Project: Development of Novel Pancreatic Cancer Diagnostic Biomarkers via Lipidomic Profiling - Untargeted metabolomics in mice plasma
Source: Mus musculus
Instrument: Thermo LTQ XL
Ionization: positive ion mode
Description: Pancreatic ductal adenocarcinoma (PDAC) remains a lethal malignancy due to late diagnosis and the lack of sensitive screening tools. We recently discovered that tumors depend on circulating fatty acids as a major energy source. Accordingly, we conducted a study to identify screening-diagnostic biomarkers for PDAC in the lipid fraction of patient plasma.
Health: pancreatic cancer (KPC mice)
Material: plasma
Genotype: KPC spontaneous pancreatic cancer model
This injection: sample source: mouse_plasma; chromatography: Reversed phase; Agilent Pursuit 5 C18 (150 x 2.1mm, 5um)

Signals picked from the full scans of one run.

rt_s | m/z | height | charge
557 | 369.350 | 6.0e5 | -
560 | 104.106 | 8.1e5 | -
568 | 259.204 | 1.2e6 | -
568 | 482.951 | 7.5e5 | -
574 | 258.278 | 7.0e6 | -
574 | 104.106 | 6.4e5 | -
581 | 104.106 | 8.9e5 | -
583 | 259.281 | 1.1e6 | -
587 | 482.952 | 5.8e5 | -
589 | 433.322 | 6.4e5 | -
590 | 259.203 | 1.2e6 | -
592 | 104.106 | 7.6e5 | -
601 | 536.574 | 4.5e6 | 1
607 | 601.546 | 7.7e5 | -
608 | 259.205 | 1.1e6 | -
608 | 272.293 | 6.7e5 | -
611 | 259.203 | 1.2e6 | -
616 | 494.527 | 7.2e5 | -
622 | 393.296 | 6.2e5 | -
631 | 259.281 | 9.9e5 | -
637 | 259.202 | 1.1e6 | -
644 | 383.814 | 8.2e5 | -
670 | 115.014 | 5.8e5 | -
672 | 272.293 | 5.4e5 | -
679 | 461.354 | 1.3e6 | -
679 | 393.296 | 6.4e5 | -
682 | 171.098 | 5.4e5 | -
697 | 369.350 | 1.5e6 | -
698 | 171.098 | 5.6e5 | -
699 | 719.571 | 1.1e6 | -
701 | 104.106 | 7.3e5 | -
706 | 629.577 | 1.1e6 | -
717 | 171.098 | 5.6e5 | -
721 | 522.558 | 9.9e5 | -
726 | 171.098 | 5.8e5 | -
735 | 83.046 | 5.1e5 | -
744 | 226.950 | 5.2e5 | -
752 | 365.301 | 9.4e5 | -
753 | 281.171 | 3.7e6 | -
753 | 393.295 | 7.1e5 | -
758 | 413.264 | 2.0e6 | -
758 | 879.738 | 5.5e5 | -
762 | 226.950 | 4.8e5 | -
762 | 83.046 | 6.5e5 | -
768 | 104.106 | 6.0e5 | -
778 | 282.174 | 5.4e5 | -
778 | 83.046 | 6.0e5 | -
782 | 171.098 | 6.9e5 | -
789 | 209.051 | 1.3e6 | -
790 | 185.092 | 1.4e6 | -
799 | 369.349 | 6.4e6 | 1
799 | 695.570 | 4.2e6 | 1
800 | 533.524 | 9.0e6 | 1
800 | 115.014 | 7.3e5 | -
813 | 226.950 | 7.1e5 | -
821 | 226.950 | 6.8e5 | -
834 | 461.354 | 5.8e5 | -
835 | 393.296 | 7.8e5 | -
838 | 143.045 | 1.2e6 | -
844 | 461.354 | 6.1e5 | -
845 | 157.083 | 1.7e6 | -
847 | 282.174 | 5.2e5 | -
856 | 282.174 | 5.0e5 | -
856 | 461.354 | 5.2e5 | -
863 | 171.098 | 6.8e5 | -
865 | 282.174 | 5.1e5 | -
870 | 149.022 | 1.3e6 | -
880 | 414.267 | 5.6e5 | -
883 | 135.101 | 5.0e5 | -
891 | 279.158 | 1.6e6 | -
891 | 391.282 | 9.9e5 | -
891 | 79.075 | 5.6e5 | -
891 | 365.301 | 9.9e5 | -
896 | 414.267 | 4.8e5 | -
911 | 259.189 | 1.4e6 | -
933 | 673.577 | 6.7e5 | -
938 | 171.098 | 5.6e5 | -
939 | 672.573 | 2.5e6 | -
941 | 369.349 | 7.2e6 | 1
941 | 671.570 | 5.4e6 | -
957 | 561.555 | 1.6e6 | -
961 | 171.098 | 5.9e5 | -
978 | 282.174 | 4.9e5 | -
992 | 83.046 | 6.2e5 | -
997 | 171.098 | 6.0e5 | -
999 | 282.174 | 5.3e5 | -
1003 | 393.295 | 6.9e5 | -
1004 | 365.301 | 9.4e5 | -
1008 | 115.014 | 6.7e5 | -
1009 | 301.139 | 8.0e6 | 1
1009 | 414.267 | 5.4e5 | -
1016 | 309.202 | 9.9e5 | -
1024 | 83.046 | 5.5e5 | -
1025 | 414.267 | 4.7e5 | -
1037 | 195.035 | 6.8e5 | -
1039 | 461.353 | 5.0e5 | -
1042 | 466.532 | 6.0e5 | -
1050 | 294.937 | 6.9e5 | -
1051 | 362.924 | 5.4e5 | -
1054 | 226.950 | 3.2e6 | -
1054 | 158.963 | 2.3e6 | -
1054 | 90.976 | 1.3e6 | -
1054 | 83.046 | 1.1e6 | -
1054 | 134.117 | 5.4e5 | -
1055 | 118.122 | 4.8e5 | -
1057 | 288.920 | 4.5e5 | -
1059 | 220.933 | 5.4e5 | -
1061 | 152.946 | 6.4e5 | -
1064 | 129.039 | 9.6e5 | -
1064 | 145.016 | 7.3e6 | -
1064 | 205.074 | 6.0e6 | 1
1064 | 189.096 | 3.9e6 | 1
1064 | 161.065 | 1.0e6 | -
1064 | 177.042 | 8.4e5 | -
1064 | 274.974 | 5.5e5 | -
1065 | 163.027 | 5.6e5 | -
1068 | 185.092 | 4.6e5 | -
1074 | 195.035 | 2.9e5 | -
1080 | 369.349 | 2.9e5 | -
1088 | 195.035 | 3.2e5 | -
1095 | 115.222 | 3.6e5 | -
1102 | 115.226 | 2.6e5 | -
1116 | 171.098 | 2.3e5 | -
1131 | 191.022 | 2.5e5 | -
1133 | 115.233 | 2.5e5 | -
1149 | 115.244 | 3.2e5 | -
1164 | 115.248 | 3.4e5 | -
1167 | 205.085 | 2.7e5 | -
1174 | 115.248 | 2.6e5 | -
1183 | 205.085 | 2.7e5 | -
1188 | 195.035 | 2.9e5 | -
